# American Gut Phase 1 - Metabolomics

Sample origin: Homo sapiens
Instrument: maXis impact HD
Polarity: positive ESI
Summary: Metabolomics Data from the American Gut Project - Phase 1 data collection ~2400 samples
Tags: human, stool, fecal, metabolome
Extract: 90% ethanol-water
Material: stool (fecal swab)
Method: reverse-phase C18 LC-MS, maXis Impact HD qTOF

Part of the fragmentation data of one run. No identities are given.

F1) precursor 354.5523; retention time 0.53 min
162.055 100
208.044 66
132.101 28
199.040 25
230.038 20
243.029 19
238.004 18
206.048 17
224.058 15
254.036 14
209.044 13
163.059 12
144.045 11
221.033 11
219.990 10
280.010 9
256.014 8
252.036 7

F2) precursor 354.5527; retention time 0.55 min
162.055 100
243.032 89
208.042 78
199.043 44
132.101 31
163.058 26
254.032 20
238.000 18
206.047 17
230.039 15
236.023 13
280.013 11
134.063 11
221.032 9
190.027 8
164.037 8
172.007 7
298.010 7

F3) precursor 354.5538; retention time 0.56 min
162.055 100
208.044 66
243.031 59
199.040 22
256.014 17
230.041 17
254.034 17
238.002 15
219.991 14
206.044 12
132.101 12
221.037 12
163.060 9
207.027 8
172.007 7
190.016 7
134.060 6
255.031 6

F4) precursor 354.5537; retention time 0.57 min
162.055 100
243.028 99
208.043 60
230.038 50
206.043 26
254.036 24
132.100 21
252.035 20
219.992 19
238.003 19
134.059 12
221.032 11
280.010 11
199.040 10
163.061 9
194.047 9
236.022 8
185.041 6

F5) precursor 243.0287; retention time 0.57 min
208.045 100
162.055 68
221.034 27
230.040 17
199.037 12
237.997 12
134.060 10
163.060 10
190.032 10
194.047 9
191.038 7
145.047 7
185.045 6
144.047 6
207.044 5
109.023 5
218.022 5
200.003 5

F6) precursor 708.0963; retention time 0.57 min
485.049 100
383.021 40
401.029 32
425.033 26
486.056 23
443.043 22
444.033 17
280.013 16
238.001 13
219.993 12
402.031 12
426.032 11
256.014 11
503.070 10
399.045 8
262.007 8
147.999 7
355.056 7

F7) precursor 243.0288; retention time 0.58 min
208.043 100
162.054 61
199.039 36
230.039 23
163.058 19
134.059 14
185.044 11
221.032 10
219.991 9
236.022 8
190.025 8
209.050 7
194.049 6
237.999 6
226.037 5
231.042 5
188.032 5
225.060 4

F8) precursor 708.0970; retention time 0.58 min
485.050 100
383.020 39
425.030 38
443.041 30
401.026 30
486.059 29
238.005 27
219.990 24
256.013 11
485.564 11
365.011 11
487.050 10
280.014 8
503.057 8
298.026 7
173.986 7
262.003 6
426.033 6

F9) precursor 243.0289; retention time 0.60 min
162.054 100
208.045 62
230.038 43
199.042 28
163.059 22
185.042 21
238.002 20
190.018 13
221.038 11
116.049 9
134.059 8
209.045 8
212.027 8
207.020 8
144.046 8
172.008 7
225.036 6
236.023 6

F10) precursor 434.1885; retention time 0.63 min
434.188 100
169.097 11
392.176 9
201.070 9
183.111 6
416.183 6
198.158 5
202.069 4
374.163 4
289.170 3
272.143 3
323.146 3
291.176 3
240.175 3
127.086 3
306.135 3
262.103 3
417.182 2

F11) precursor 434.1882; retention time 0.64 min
434.190 100
169.097 16
201.073 6
323.157 6
272.149 5
257.198 5
347.160 4
159.058 4
235.060 4
240.172 4
218.100 3
151.084 3
324.163 3
363.109 3
158.075 3
344.051 3
157.115 3
94.038 2

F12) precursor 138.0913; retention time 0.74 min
138.092 100
121.035 10

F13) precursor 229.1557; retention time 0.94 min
229.155 100
204.964 21
181.945 14
184.159 14
210.092 13
126.043 12
148.099 11
210.123 11
196.097 10
170.080 9
168.039 9
129.104 8
135.946 8
146.062 7
192.049 7
203.991 7
226.103 7
144.064 7

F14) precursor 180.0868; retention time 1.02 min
180.088 100
165.060 15
164.040 12
161.110 9
118.059 9
91.061 8
128.948 8
116.050 8
150.981 8
134.952 7
95.975 7
137.052 6
155.972 5

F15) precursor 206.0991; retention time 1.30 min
188.070 100
146.060 46
144.082 21
189.077 16
206.102 8
188.038 5
117.074 5
107.091 5
149.002 4
155.057 4
109.099 4
147.061 4
161.082 4
132.079 4
149.126 4
159.102 4
170.060 3
118.064 3

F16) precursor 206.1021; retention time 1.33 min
188.070 100
146.061 31
189.075 14
144.079 7
143.074 6
132.081 5
118.066 5
147.070 4
159.087 3

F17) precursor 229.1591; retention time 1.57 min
116.072 100
86.096 36
154.131 14
165.090 11
192.909 11
116.969 10
135.948 10
161.008 10
186.011 8
95.078 8
204.968 8
216.071 8
128.950 7
186.049 7
188.951 6

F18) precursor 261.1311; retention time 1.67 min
261.129 100
132.103 7
84.044 7
204.046 6
223.121 6
249.075 6
151.062 6
147.089 5
182.043 5
129.101 5
114.981 4
200.097 4
95.068 4
208.100 4
189.057 4
196.040 4
121.061 4
209.032 4

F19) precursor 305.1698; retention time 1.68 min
305.172 100
100.076 94
146.080 64
259.164 41
287.165 22
177.045 16
86.099 12
127.051 12
113.058 10
145.096 10
243.153 9
132.098 9
147.078 9
110.073 9
228.958 9
267.127 9
193.092 8
128.070 7

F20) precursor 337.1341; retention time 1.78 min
291.073 100
221.070 29
195.051 18
265.097 18
159.031 14
292.078 13
310.086 12
207.056 11
203.060 10
154.127 9
175.085 9
292.158 9
267.109 9
138.936 8
177.059 8
242.944 8
286.146 8
306.688 8

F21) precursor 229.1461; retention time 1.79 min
116.070 100
86.095 47
117.072 5
207.025 5
216.046 4
212.077 4
148.021 4
171.072 4
87.101 3
175.029 3
209.997 3

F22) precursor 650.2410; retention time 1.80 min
445.145 100
150.053 45
182.042 31
210.076 25
246.097 24
183.045 23
650.237 23
200.054 22
138.054 20
446.144 19
170.081 17
192.067 13
228.089 13
168.064 12
338.067 11
206.101 10
164.094 10
365.142 10

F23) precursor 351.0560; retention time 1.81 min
305.052 100
195.055 16
217.077 10
159.033 10
177.038 10
165.832 10
317.158 9
196.071 9
184.089 9
263.084 8
267.109 8
291.061 8
329.923 8
235.085 8
219.148 8
222.073 8
195.999 7
206.819 7

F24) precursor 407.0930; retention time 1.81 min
407.093 100
405.140 17
242.151 15
109.027 12
290.322 12
195.989 11
347.135 11
313.093 10
327.039 10
353.089 10
179.119 10
397.169 10
341.175 9
217.033 9
302.942 9
337.183 9
279.094 8
279.142 8

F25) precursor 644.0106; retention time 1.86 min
644.009 100
463.533 10
484.433 10
393.173 9
623.203 9
230.115 9
641.992 8
503.017 8
314.084 7
510.021 7
597.149 7
509.162 7
617.091 7
475.007 7
600.293 7
186.965 6
581.298 6
636.092 6

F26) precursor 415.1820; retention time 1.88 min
415.184 100
281.159 21
263.161 16
368.951 15
353.160 11
205.166 10
356.156 10
168.062 9
376.011 9
179.102 9
235.065 9
362.881 9
362.168 8
230.107 8
300.077 8
175.107 8
265.151 8
269.110 7

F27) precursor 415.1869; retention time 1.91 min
415.181 100
319.120 15
148.896 14
131.084 14
327.828 12
273.122 11
304.224 11
159.079 11
395.043 11
313.134 10
317.971 10
206.113 10
266.050 10
167.112 10
247.143 10
265.124 9
413.196 9
225.089 9

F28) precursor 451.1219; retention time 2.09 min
451.121 100
331.178 6
449.203 6
142.940 6
222.105 5
401.379 5
404.121 5
298.078 4
372.161 4
176.071 4
218.039 4
315.758 4
344.118 4
355.072 4
181.130 4
363.663 4
201.139 4
368.202 3

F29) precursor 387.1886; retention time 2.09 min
387.185 100
297.151 12
234.099 12
239.075 11
295.984 11
174.077 10
139.113 10
295.094 10
378.190 9
369.166 9
199.147 9
337.174 9
366.047 9
110.071 8
241.996 8
376.177 8
109.058 8
343.169 8

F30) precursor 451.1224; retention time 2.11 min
451.123 100
448.165 6
245.128 6
243.119 5
449.178 5
368.153 5
353.149 4
209.078 4
369.108 4
428.061 4
431.149 4
366.110 4
448.221 4
103.041 4
345.141 4
220.933 4
331.172 4
379.211 3
